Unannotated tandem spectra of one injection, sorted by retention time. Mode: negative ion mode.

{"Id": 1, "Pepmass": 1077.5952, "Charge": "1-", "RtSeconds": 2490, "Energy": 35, "masses": [989.652, 990.667, 1033.589, 1034.559], "heights": [15, 10, 100, 62]}

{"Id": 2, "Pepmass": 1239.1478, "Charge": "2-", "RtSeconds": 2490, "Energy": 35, "masses": [953.017, 1000.755, 1075.538, 1091.519, 1171.772, 1181.072, 1182.654, 1205.062, 1208.695, 1217.001], "heights": [22, 21, 17, 24, 18, 22, 27, 19, 42, 100]}

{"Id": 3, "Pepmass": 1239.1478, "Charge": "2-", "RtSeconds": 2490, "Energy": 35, "masses": [960.893, 1077.727, 1094.011, 1168.579, 1169.678, 1173.910, 1196.784, 1199.795, 1217.867, 1935.568], "heights": [70, 43, 100, 53, 85, 59, 51, 44, 87, 44]}

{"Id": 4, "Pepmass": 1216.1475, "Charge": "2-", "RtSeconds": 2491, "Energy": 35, "masses": [765.541, 862.610, 879.531, 1535.635, 1552.708, 1553.704, 1569.752, 1649.695, 1666.632, 1667.751], "heights": [50, 22, 45, 16, 100, 48, 29, 17, 48, 23]}

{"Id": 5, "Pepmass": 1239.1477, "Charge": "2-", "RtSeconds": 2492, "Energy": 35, "masses": [1093.251, 1195.689, 1994.593], "heights": [5, 5, 100]}

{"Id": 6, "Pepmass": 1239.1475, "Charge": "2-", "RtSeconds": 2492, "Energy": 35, "masses": [1084.636, 1093.926, 1098.665, 1138.471, 1145.282, 1195.157, 1200.057, 1217.368, 1219.503, 1922.573], "heights": [13, 27, 21, 15, 22, 25, 16, 20, 21, 100]}

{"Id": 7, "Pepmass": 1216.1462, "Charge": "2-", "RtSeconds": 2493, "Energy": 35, "masses": [765.580, 862.542, 879.513, 1535.673, 1552.683, 1553.813, 1569.710, 1649.530, 1666.663, 1667.784], "heights": [61, 26, 45, 18, 100, 33, 38, 14, 53, 21]}

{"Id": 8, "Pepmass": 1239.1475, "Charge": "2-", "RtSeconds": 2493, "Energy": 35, "masses": [1069.239, 1076.233, 1084.230, 1092.562, 1093.174, 1093.957, 1142.689, 1206.050, 1219.345, 1223.910], "heights": [9, 9, 10, 11, 100, 10, 9, 11, 9, 9]}

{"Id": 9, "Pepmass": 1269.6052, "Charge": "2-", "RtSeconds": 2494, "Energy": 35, "masses": [546.196, 1062.479, 1174.681, 1226.406, 1248.263, 1249.097, 1308.926, 1908.716, 1978.212, 1996.237], "heights": [36, 27, 31, 42, 100, 52, 32, 89, 28, 84]}

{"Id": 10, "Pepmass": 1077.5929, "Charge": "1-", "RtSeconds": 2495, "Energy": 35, "masses": [990.686, 991.660, 1034.573, 1035.564], "heights": [12, 5, 100, 28]}

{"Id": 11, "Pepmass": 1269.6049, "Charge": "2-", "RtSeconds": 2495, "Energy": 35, "masses": [1994.327], "heights": [100]}

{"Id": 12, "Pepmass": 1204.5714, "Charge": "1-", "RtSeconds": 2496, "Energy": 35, "masses": [941.539, 985.442, 1112.428, 1156.460, 1157.590, 1160.536, 1170.464, 1174.487, 1186.576, 1187.566], "heights": [27, 58, 21, 72, 20, 100, 24, 74, 39, 63]}

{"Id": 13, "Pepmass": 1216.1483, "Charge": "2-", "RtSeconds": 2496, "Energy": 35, "masses": [765.512, 862.611, 879.704, 1535.803, 1552.636, 1553.774, 1569.746, 1649.670, 1666.687, 1667.750], "heights": [47, 22, 30, 16, 100, 41, 31, 16, 41, 20]}

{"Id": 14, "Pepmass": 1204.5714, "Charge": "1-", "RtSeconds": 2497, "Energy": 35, "masses": [985.436, 1156.507, 1157.523, 1160.517, 1161.602, 1174.515, 1175.595, 1186.671, 1187.533, 1188.487], "heights": [73, 54, 50, 100, 43, 69, 34, 40, 67, 32]}

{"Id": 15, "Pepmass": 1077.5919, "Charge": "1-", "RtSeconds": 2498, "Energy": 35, "masses": [990.556, 991.628, 1034.540, 1035.578], "heights": [16, 6, 100, 43]}

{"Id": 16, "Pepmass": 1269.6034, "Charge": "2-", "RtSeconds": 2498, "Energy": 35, "masses": [1997.397], "heights": [100]}

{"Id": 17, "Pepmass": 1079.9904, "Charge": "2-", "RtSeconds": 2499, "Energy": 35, "masses": [991.735, 1000.321, 1009.022, 1009.691, 1022.386, 1031.245, 1035.515, 1036.689, 1049.263, 1058.225], "heights": [12, 9, 10, 6, 10, 13, 100, 18, 13, 22]}

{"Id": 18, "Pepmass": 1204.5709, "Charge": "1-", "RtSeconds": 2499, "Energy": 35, "masses": [941.647, 985.438, 1090.376, 1142.611, 1156.478, 1157.555, 1160.565, 1174.544, 1186.445, 1187.488], "heights": [28, 50, 18, 17, 59, 21, 100, 65, 26, 55]}

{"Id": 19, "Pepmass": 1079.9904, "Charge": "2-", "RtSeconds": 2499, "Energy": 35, "masses": [991.059, 991.713, 1000.152, 1009.084, 1031.016, 1034.765, 1035.609, 1049.115, 1058.087], "heights": [6, 12, 6, 10, 7, 15, 100, 6, 12]}

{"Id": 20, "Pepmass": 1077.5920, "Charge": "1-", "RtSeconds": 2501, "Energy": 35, "masses": [990.552, 991.639, 1034.547, 1035.612], "heights": [13, 6, 100, 37]}

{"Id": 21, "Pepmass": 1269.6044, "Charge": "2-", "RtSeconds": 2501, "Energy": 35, "masses": [1035.797, 1137.874, 1198.210, 1233.654, 1960.134, 1967.779, 1969.880, 1980.368, 1983.175, 1999.147], "heights": [24, 49, 43, 100, 25, 52, 53, 24, 41, 57]}

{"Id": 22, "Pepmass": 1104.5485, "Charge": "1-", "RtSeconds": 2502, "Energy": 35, "masses": [686.485, 769.652, 833.562, 849.383, 913.480, 1022.493, 1040.595, 1086.542], "heights": [9, 5, 13, 11, 32, 22, 20, 100]}

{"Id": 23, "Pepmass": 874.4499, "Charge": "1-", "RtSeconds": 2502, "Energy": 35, "masses": [786.489, 830.440], "heights": [22, 100]}

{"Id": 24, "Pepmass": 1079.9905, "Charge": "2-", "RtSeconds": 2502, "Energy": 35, "masses": [991.630, 1009.324, 1022.317, 1031.243, 1034.816, 1035.590, 1036.622, 1048.887, 1049.595, 1058.200], "heights": [14, 11, 8, 10, 12, 100, 22, 4, 8, 14]}

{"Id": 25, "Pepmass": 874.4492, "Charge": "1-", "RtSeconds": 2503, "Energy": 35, "masses": [786.513, 830.445], "heights": [26, 100]}

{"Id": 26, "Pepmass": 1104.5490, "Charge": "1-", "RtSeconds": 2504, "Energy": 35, "masses": [686.613, 769.513, 833.492, 849.429, 913.423, 931.470, 1022.521, 1040.590, 1086.502, 1087.620], "heights": [6, 4, 15, 12, 35, 5, 21, 22, 100, 5]}

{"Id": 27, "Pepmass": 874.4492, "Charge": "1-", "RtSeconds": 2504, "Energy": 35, "masses": [786.500, 787.472, 830.481, 831.427], "heights": [21, 11, 100, 45]}

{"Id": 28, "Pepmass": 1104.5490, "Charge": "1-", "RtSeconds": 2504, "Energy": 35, "masses": [686.489, 833.532, 913.447, 914.457, 1022.565, 1023.622, 1040.572, 1041.530, 1086.526, 1087.546], "heights": [8, 19, 33, 17, 24, 15, 26, 13, 100, 64]}

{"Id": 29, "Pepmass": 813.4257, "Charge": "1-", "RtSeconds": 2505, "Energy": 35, "masses": [353.366, 370.327, 442.218, 520.434, 538.385, 572.467, 667.359, 685.423, 795.489, 796.507], "heights": [5, 74, 11, 6, 52, 7, 30, 9, 100, 25]}

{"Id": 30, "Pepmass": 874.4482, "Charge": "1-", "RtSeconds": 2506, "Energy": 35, "masses": [786.474, 830.454], "heights": [25, 100]}

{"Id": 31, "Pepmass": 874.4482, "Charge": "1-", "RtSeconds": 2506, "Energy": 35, "masses": [786.501, 787.533, 830.458, 831.478], "heights": [20, 10, 100, 42]}

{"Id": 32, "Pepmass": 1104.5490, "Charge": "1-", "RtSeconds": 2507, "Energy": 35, "masses": [686.600, 769.452, 833.563, 849.590, 913.449, 1022.549, 1040.545, 1086.538, 1087.552], "heights": [9, 4, 16, 10, 32, 24, 24, 100, 6]}

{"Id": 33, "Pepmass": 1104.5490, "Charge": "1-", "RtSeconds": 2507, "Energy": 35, "masses": [833.464, 834.516, 913.469, 914.467, 1022.542, 1023.599, 1040.573, 1041.579, 1086.476, 1087.521], "heights": [16, 11, 32, 23, 19, 21, 28, 21, 100, 83]}

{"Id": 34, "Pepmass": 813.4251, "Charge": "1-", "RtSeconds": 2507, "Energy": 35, "masses": [352.268, 370.315, 442.387, 498.458, 538.436, 572.446, 667.519, 685.609, 795.436, 796.537], "heights": [8, 74, 6, 4, 50, 8, 22, 7, 100, 21]}

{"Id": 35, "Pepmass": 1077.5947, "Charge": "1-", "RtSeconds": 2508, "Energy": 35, "masses": [989.626, 1033.530], "heights": [17, 100]}

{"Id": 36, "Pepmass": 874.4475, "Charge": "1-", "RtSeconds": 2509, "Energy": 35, "masses": [786.510, 787.523, 830.462, 831.445], "heights": [21, 11, 100, 41]}

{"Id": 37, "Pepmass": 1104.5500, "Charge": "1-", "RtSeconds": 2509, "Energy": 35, "masses": [833.458, 849.456, 913.492, 914.477, 1022.501, 1023.516, 1040.559, 1041.596, 1086.546, 1087.499], "heights": [16, 8, 28, 13, 20, 13, 26, 13, 100, 51]}

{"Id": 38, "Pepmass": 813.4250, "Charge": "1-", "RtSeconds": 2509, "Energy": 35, "masses": [352.334, 353.394, 370.316, 442.381, 538.346, 666.715, 667.546, 685.441, 795.461, 796.523], "heights": [8, 5, 65, 6, 44, 6, 25, 8, 100, 17]}

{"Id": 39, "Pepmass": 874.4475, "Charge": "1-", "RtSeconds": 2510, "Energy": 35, "masses": [787.522, 788.510, 831.404, 832.436], "heights": [18, 7, 100, 31]}

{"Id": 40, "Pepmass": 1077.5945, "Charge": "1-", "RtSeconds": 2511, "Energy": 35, "masses": [989.635, 1033.543], "heights": [16, 100]}

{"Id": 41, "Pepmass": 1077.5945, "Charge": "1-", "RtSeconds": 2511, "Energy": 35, "masses": [989.638, 990.746, 1033.588, 1034.568], "heights": [14, 10, 100, 59]}

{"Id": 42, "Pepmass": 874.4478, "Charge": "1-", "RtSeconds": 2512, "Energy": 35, "masses": [787.564, 788.495, 831.426, 832.431], "heights": [18, 8, 100, 35]}

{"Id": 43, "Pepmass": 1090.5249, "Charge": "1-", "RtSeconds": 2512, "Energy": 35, "masses": [980.467, 998.428, 1002.540, 1024.491, 1028.464, 1042.483, 1046.499, 1071.690, 1072.658], "heights": [8, 23, 15, 5, 25, 44, 100, 7, 18]}

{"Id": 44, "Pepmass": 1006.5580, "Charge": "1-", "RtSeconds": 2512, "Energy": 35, "masses": [436.358, 533.366, 551.397, 792.447, 793.564, 810.559, 891.605, 970.558, 988.578, 989.609], "heights": [16, 6, 11, 9, 6, 15, 38, 5, 100, 16]}

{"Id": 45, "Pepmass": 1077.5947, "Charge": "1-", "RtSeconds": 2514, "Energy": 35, "masses": [989.604, 1033.587], "heights": [15, 100]}

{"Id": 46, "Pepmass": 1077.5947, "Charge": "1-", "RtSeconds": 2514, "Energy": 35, "masses": [989.605, 990.688, 1033.611, 1034.567], "heights": [13, 17, 92, 100]}

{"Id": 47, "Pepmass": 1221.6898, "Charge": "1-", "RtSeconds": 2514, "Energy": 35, "masses": [517.350, 787.452, 817.558, 921.542, 1091.644, 1134.723, 1159.756, 1191.671, 1203.657], "heights": [7, 7, 15, 38, 4, 32, 7, 100, 18]}

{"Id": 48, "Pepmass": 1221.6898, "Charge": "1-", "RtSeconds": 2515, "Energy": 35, "masses": [517.376, 817.557, 921.576, 922.640, 1134.720, 1135.754, 1191.653, 1192.784, 1203.637, 1204.710], "heights": [9, 17, 41, 14, 30, 25, 100, 64, 21, 14]}

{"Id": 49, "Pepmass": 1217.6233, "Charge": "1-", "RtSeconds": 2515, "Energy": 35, "masses": [559.438, 1070.574, 1088.584, 1199.664], "heights": [6, 34, 100, 43]}

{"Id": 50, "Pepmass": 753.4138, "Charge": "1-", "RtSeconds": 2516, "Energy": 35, "masses": [241.205, 266.116, 340.330, 394.387, 411.348, 578.389, 583.417, 622.352, 735.458, 736.428], "heights": [6, 7, 100, 5, 28, 7, 40, 17, 28, 9]}

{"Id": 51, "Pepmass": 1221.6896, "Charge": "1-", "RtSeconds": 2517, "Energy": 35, "masses": [517.316, 787.598, 817.580, 921.586, 1091.708, 1134.781, 1159.782, 1191.162, 1191.799, 1203.648], "heights": [9, 9, 15, 41, 5, 32, 6, 6, 100, 19]}

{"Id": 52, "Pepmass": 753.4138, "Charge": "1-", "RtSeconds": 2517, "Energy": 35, "masses": [340.278, 341.354, 411.328, 412.347, 583.480, 584.450, 622.333, 623.452, 735.445, 736.475], "heights": [100, 30, 23, 7, 32, 20, 11, 8, 16, 22]}

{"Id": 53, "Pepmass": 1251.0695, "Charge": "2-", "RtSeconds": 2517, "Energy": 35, "masses": [1171.380, 1180.350, 1193.318, 1202.330, 1220.100, 1220.824, 1229.309, 1233.370, 1588.716, 1686.673], "heights": [35, 81, 58, 100, 17, 22, 84, 23, 13, 16]}

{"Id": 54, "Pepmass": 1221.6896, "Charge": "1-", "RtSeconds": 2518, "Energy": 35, "masses": [517.382, 817.492, 921.590, 922.625, 1134.719, 1135.737, 1191.696, 1192.783, 1203.695, 1204.676], "heights": [9, 16, 37, 14, 31, 19, 100, 60, 23, 12]}

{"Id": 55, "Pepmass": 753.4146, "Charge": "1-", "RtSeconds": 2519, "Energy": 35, "masses": [241.185, 266.145, 340.228, 358.346, 411.283, 578.535, 583.468, 622.390, 735.425, 736.568], "heights": [7, 6, 100, 6, 27, 4, 42, 20, 28, 10]}

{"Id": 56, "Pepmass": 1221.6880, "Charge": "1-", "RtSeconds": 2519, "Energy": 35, "masses": [517.303, 630.480, 787.632, 817.569, 921.624, 1134.656, 1159.738, 1191.655, 1203.660], "heights": [6, 5, 7, 14, 34, 32, 5, 100, 19]}

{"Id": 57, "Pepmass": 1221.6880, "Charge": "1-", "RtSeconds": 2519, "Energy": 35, "masses": [517.408, 817.502, 921.522, 922.595, 1134.718, 1135.661, 1191.668, 1192.691, 1203.711, 1204.648], "heights": [10, 20, 42, 17, 35, 20, 100, 68, 22, 12]}

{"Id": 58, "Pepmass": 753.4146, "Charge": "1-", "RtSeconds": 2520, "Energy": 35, "masses": [340.229, 341.325, 411.319, 412.344, 583.404, 584.463, 622.354, 623.434, 735.458, 736.502], "heights": [100, 16, 22, 8, 32, 12, 16, 6, 24, 15]}

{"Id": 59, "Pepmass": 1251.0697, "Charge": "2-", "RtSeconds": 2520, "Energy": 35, "masses": [1171.144, 1171.805, 1180.318, 1193.167, 1193.818, 1202.299, 1220.345, 1229.081, 1229.692, 1233.377], "heights": [21, 19, 75, 39, 27, 100, 32, 59, 47, 27]}

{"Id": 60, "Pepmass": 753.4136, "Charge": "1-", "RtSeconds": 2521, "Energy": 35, "masses": [266.223, 340.308, 358.400, 394.246, 411.308, 578.523, 583.496, 622.362, 735.426, 736.480], "heights": [5, 100, 5, 6, 27, 6, 38, 20, 22, 9]}

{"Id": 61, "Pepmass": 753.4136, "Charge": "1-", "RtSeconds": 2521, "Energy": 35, "masses": [340.260, 341.342, 411.301, 412.378, 578.449, 583.396, 584.394, 622.320, 735.441, 736.416], "heights": [100, 13, 19, 7, 6, 32, 9, 15, 20, 14]}

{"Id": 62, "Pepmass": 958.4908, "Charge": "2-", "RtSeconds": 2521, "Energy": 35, "masses": [540.632, 543.636, 553.657, 673.545, 689.566, 778.785, 896.419, 918.695, 922.083, 940.667], "heights": [16, 32, 19, 23, 17, 16, 18, 100, 23, 52]}

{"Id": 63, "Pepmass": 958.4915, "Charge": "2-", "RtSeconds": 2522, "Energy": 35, "masses": [395.123, 778.503, 784.527, 851.458, 882.540, 909.420, 922.467, 923.545, 939.563, 940.535], "heights": [38, 86, 27, 53, 100, 40, 70, 46, 92, 73]}

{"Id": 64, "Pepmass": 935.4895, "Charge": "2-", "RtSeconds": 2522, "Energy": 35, "masses": [656.413, 657.335, 786.705, 897.460, 898.513, 899.520, 914.523, 915.403, 916.467, 955.561], "heights": [11, 25, 22, 100, 40, 11, 24, 58, 15, 26]}

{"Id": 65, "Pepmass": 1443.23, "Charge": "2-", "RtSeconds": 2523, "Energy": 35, "masses": [1219.652, 1316.008, 1316.670, 1333.654, 1535.681, 1552.702, 1553.780, 1569.749, 1649.697, 1666.734], "heights": [78, 17, 49, 58, 19, 100, 12, 40, 17, 49]}

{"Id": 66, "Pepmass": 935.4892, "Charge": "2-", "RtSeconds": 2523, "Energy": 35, "masses": [656.589, 657.417, 786.794, 897.386, 898.511, 914.551, 915.437, 916.548, 955.558, 956.682], "heights": [18, 17, 32, 100, 48, 20, 62, 17, 27, 13]}

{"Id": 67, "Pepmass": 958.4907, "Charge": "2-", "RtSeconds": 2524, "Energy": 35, "masses": [438.299, 610.178, 817.092, 852.388, 868.613, 918.737, 919.415, 923.667, 940.618, 949.089], "heights": [12, 15, 38, 11, 17, 100, 46, 16, 47, 31]}

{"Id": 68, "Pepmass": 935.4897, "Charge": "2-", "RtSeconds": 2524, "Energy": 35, "masses": [656.745, 657.555, 769.599, 786.495, 897.435, 898.435, 914.573, 915.402, 916.493, 955.563], "heights": [21, 12, 8, 13, 100, 26, 23, 39, 13, 21]}

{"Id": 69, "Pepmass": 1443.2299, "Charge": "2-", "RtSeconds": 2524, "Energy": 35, "masses": [1219.666, 1220.706, 1316.685, 1317.651, 1333.667, 1552.676, 1553.720, 1569.762, 1666.696, 1667.702], "heights": [70, 31, 59, 29, 70, 100, 65, 33, 44, 32]}

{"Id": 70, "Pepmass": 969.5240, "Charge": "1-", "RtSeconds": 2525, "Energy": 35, "masses": [881.612, 908.580, 925.497], "heights": [12, 5, 100]}

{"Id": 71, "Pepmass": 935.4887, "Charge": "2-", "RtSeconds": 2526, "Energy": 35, "masses": [656.647, 657.450, 786.657, 897.445, 898.512, 914.813, 915.591, 916.497, 955.561, 956.517], "heights": [18, 20, 24, 100, 46, 47, 38, 18, 31, 15]}

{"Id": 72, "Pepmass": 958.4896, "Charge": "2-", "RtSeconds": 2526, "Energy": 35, "masses": [756.800, 868.236, 905.772, 914.593, 915.460, 918.863, 939.865, 940.690, 941.443, 943.014], "heights": [26, 38, 21, 23, 37, 41, 23, 71, 27, 100]}

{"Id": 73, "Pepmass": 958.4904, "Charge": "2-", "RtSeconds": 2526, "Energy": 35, "masses": [860.835, 922.466, 927.274, 936.234, 939.595, 940.645, 941.577, 948.153, 1171.289, 1847.827], "heights": [32, 53, 31, 42, 30, 100, 36, 46, 37, 26]}

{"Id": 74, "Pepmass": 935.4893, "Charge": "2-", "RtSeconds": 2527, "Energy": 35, "masses": [656.554, 657.463, 769.547, 786.669, 897.459, 898.450, 914.603, 915.380, 916.501, 955.561], "heights": [14, 16, 14, 23, 100, 26, 36, 43, 10, 25]}

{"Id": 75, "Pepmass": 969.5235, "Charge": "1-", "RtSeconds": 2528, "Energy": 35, "masses": [881.504, 907.562, 908.539, 925.539, 952.542], "heights": [11, 4, 4, 100, 4]}

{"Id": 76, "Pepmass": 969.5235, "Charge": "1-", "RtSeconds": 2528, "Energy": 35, "masses": [881.541, 882.578, 908.552, 925.548, 926.525, 952.506], "heights": [9, 5, 5, 100, 37, 5]}

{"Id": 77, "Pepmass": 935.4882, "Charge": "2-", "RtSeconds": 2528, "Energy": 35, "masses": [656.593, 657.450, 786.687, 897.404, 898.489, 914.578, 915.423, 916.558, 955.528, 956.632], "heights": [16, 14, 21, 100, 31, 21, 52, 11, 25, 9]}

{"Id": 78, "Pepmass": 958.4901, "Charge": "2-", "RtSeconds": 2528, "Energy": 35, "masses": [658.217, 777.400, 911.499, 914.392, 929.523, 936.210, 939.584, 940.659, 997.950, 1842.452], "heights": [31, 52, 26, 53, 32, 37, 93, 100, 31, 27]}

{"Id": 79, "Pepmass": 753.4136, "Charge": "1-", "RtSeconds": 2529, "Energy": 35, "masses": [340.230, 341.263, 342.302, 412.247, 583.384, 584.383, 585.382, 623.320, 736.362, 737.482], "heights": [100, 85, 32, 26, 20, 40, 26, 20, 28, 38]}

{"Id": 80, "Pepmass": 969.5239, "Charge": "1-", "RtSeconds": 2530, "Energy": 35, "masses": [881.624, 925.506], "heights": [11, 100]}

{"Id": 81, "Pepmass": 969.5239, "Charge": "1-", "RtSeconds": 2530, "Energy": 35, "masses": [881.547, 882.655, 907.575, 908.573, 925.542, 926.507, 952.514], "heights": [9, 4, 4, 6, 100, 41, 5]}

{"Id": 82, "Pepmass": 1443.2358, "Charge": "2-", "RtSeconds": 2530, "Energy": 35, "masses": [1219.675, 1315.652, 1316.680, 1333.689, 1535.624, 1552.707, 1569.716, 1648.680, 1649.664, 1666.642], "heights": [68, 8, 54, 64, 18, 100, 39, 13, 16, 51]}

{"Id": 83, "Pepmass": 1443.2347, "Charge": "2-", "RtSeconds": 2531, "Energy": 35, "masses": [1219.721, 1220.707, 1316.700, 1333.690, 1334.660, 1552.699, 1553.728, 1569.705, 1666.650, 1667.688], "heights": [78, 35, 61, 70, 31, 100, 61, 34, 49, 33]}

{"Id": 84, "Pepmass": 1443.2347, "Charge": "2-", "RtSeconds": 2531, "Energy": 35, "masses": [1219.646, 1316.250, 1316.863, 1333.784, 1535.584, 1552.673, 1569.743, 1648.719, 1649.739, 1666.695], "heights": [68, 25, 53, 72, 22, 100, 45, 17, 29, 51]}

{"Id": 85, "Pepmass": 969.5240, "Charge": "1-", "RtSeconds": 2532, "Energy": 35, "masses": [881.552, 882.552, 907.552, 908.617, 925.552, 926.508, 952.482], "heights": [9, 5, 4, 5, 100, 44, 6]}

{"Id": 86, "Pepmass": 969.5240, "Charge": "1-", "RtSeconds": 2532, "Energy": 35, "masses": [882.587, 909.524, 926.508, 927.493, 953.522], "heights": [7, 5, 100, 29, 4]}

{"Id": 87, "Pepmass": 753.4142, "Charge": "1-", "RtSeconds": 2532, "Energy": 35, "masses": [340.266, 341.254, 342.299, 411.291, 412.306, 584.367, 585.378, 624.446, 736.739, 737.475], "heights": [100, 95, 43, 24, 26, 45, 45, 22, 28, 39]}

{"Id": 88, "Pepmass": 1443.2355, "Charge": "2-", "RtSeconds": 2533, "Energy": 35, "masses": [1219.659, 1315.576, 1316.651, 1333.677, 1535.679, 1552.698, 1569.724, 1648.661, 1649.593, 1666.746], "heights": [71, 10, 54, 63, 15, 100, 35, 12, 16, 55]}

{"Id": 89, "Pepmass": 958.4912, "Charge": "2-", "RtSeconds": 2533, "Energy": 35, "masses": [655.289, 659.371, 851.959, 871.609, 906.709, 910.118, 937.401, 941.540, 1575.673, 1897.560], "heights": [52, 15, 16, 30, 35, 17, 100, 49, 16, 15]}

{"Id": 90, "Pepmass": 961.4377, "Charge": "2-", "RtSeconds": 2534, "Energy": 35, "masses": [831.802, 921.787, 924.670, 930.502, 931.120, 937.892, 939.751, 940.555, 943.714, 946.723], "heights": [7, 11, 5, 33, 35, 7, 100, 10, 17, 7]}

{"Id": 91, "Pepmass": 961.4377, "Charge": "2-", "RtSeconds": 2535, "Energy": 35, "masses": [831.709, 921.502, 924.692, 930.661, 937.620, 939.684, 943.704, 946.456, 952.482, 1087.470], "heights": [7, 8, 6, 59, 5, 100, 20, 4, 4, 5]}

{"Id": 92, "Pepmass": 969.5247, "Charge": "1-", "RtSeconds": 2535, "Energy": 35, "masses": [882.654, 908.618, 909.579, 925.893, 926.572, 927.509, 953.504], "heights": [8, 4, 5, 12, 100, 28, 6]}

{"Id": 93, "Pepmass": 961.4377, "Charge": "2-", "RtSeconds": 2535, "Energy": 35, "masses": [831.710, 921.803, 930.803, 931.595, 939.791, 940.607, 943.705, 944.528, 946.809, 952.698], "heights": [8, 10, 65, 19, 100, 26, 20, 7, 8, 14]}

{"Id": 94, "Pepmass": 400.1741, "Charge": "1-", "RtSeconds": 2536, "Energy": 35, "masses": [340.194], "heights": [100]}

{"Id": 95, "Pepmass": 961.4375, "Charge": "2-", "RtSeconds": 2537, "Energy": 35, "masses": [831.793, 921.767, 930.738, 931.544, 939.768, 940.647, 943.394, 944.003, 947.133, 952.614], "heights": [12, 11, 70, 7, 100, 14, 9, 15, 5, 8]}

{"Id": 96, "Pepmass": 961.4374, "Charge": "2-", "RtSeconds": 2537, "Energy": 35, "masses": [831.713, 921.464, 930.490, 931.141, 937.445, 939.648, 943.450, 944.082, 946.481, 1087.541], "heights": [7, 9, 44, 19, 6, 100, 12, 6, 5, 5]}

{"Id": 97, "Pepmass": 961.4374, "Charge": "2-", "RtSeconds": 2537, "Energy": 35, "masses": [832.130, 921.800, 930.793, 931.586, 939.782, 940.593, 943.741, 944.632, 946.744, 952.679], "heights": [5, 7, 60, 15, 100, 27, 21, 5, 8, 14]}

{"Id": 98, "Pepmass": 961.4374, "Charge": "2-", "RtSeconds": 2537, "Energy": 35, "masses": [832.090, 922.245, 931.037, 931.723, 940.227, 941.068, 944.194, 947.220, 953.016], "heights": [7, 11, 36, 30, 100, 14, 20, 9, 12]}

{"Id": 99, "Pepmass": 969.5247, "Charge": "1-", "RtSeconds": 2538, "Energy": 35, "masses": [882.595, 909.491, 926.489, 927.516, 953.459], "heights": [8, 4, 100, 28, 5]}

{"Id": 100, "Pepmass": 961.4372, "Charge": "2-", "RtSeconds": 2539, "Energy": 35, "masses": [835.882, 921.780, 930.770, 931.620, 937.754, 939.484, 940.228, 943.716, 946.810, 952.562], "heights": [8, 20, 100, 13, 11, 93, 97, 33, 12, 17]}

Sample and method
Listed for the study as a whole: food metagenome, blank sample
Acquired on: LTQ-FT (Thermo Fisher Scientific)
Run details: food: Yogurt; organism: food metagenome
Dataset: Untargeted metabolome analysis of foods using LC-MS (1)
